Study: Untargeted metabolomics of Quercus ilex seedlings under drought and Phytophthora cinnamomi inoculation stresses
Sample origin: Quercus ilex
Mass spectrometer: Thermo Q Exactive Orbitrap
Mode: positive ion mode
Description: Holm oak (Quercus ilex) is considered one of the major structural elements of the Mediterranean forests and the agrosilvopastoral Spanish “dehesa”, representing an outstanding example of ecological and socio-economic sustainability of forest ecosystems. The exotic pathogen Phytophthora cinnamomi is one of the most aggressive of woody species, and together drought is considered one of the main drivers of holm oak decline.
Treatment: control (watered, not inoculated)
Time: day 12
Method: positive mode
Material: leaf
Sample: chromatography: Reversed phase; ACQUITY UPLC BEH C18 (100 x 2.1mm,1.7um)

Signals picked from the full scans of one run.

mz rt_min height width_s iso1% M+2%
292.1386 5.05 1.7e6 13 - -
267.0859 5.05 1.6e6 3 - -
403.1591 5.05 1.3e6 3 - -
487.2142 5.05 1.3e6 4 - -
295.1648 5.05 1.2e6 6 - -
551.1865 5.05 1.1e6 3 - -
226.1409 5.06 4.1e6 6 11 -
194.1147 5.06 4.0e6 5 - -
291.0972 5.06 3.3e6 3 - -
267.1563 5.06 2.5e6 3 - -
313.0791 5.06 1.2e6 3 - -
172.1329 5.07 6.6e6 6 10 -
153.1271 5.07 2.8e6 5 - -
211.0963 5.07 2.6e6 4 - -
207.0988 5.07 2.3e6 3 - -
417.1512 5.07 2.1e6 3 19 -
195.0651 5.07 1.4e6 5 - -
289.0702 5.07 9.9e5 4 - -
563.2090 5.09 3.1e6 5 26 -
557.1832 5.09 3.1e6 3 24 -
491.1728 5.09 2.8e6 9 22 -
273.0752 5.09 2.0e6 3 - -
411.1984 5.10 3.9e6 4 - -
223.1325 5.10 3.1e6 4 - -
505.1308 5.10 2.8e6 3 - -
579.2041 5.10 2.1e6 6 - -
481.0968 5.10 2.1e6 5 - -
267.1672 5.10 1.7e6 4 - -
331.1532 5.10 1.0e6 8 - -
377.1588 5.10 1.0e6 4 - -
107.0853 5.11 9.8e6 4 6 -
471.2710 5.11 8.2e6 4 31 -
309.1005 5.11 7.8e6 4 14 -
151.1478 5.11 7.2e6 4 - -
151.0751 5.11 7.0e6 4 - -
105.0697 5.11 6.2e6 4 - -
411.1619 5.11 5.9e6 3 24 -
85.0646 5.11 5.1e6 4 - -
191.1427 5.11 5.0e6 4 - -
356.0911 5.11 4.3e6 4 - -
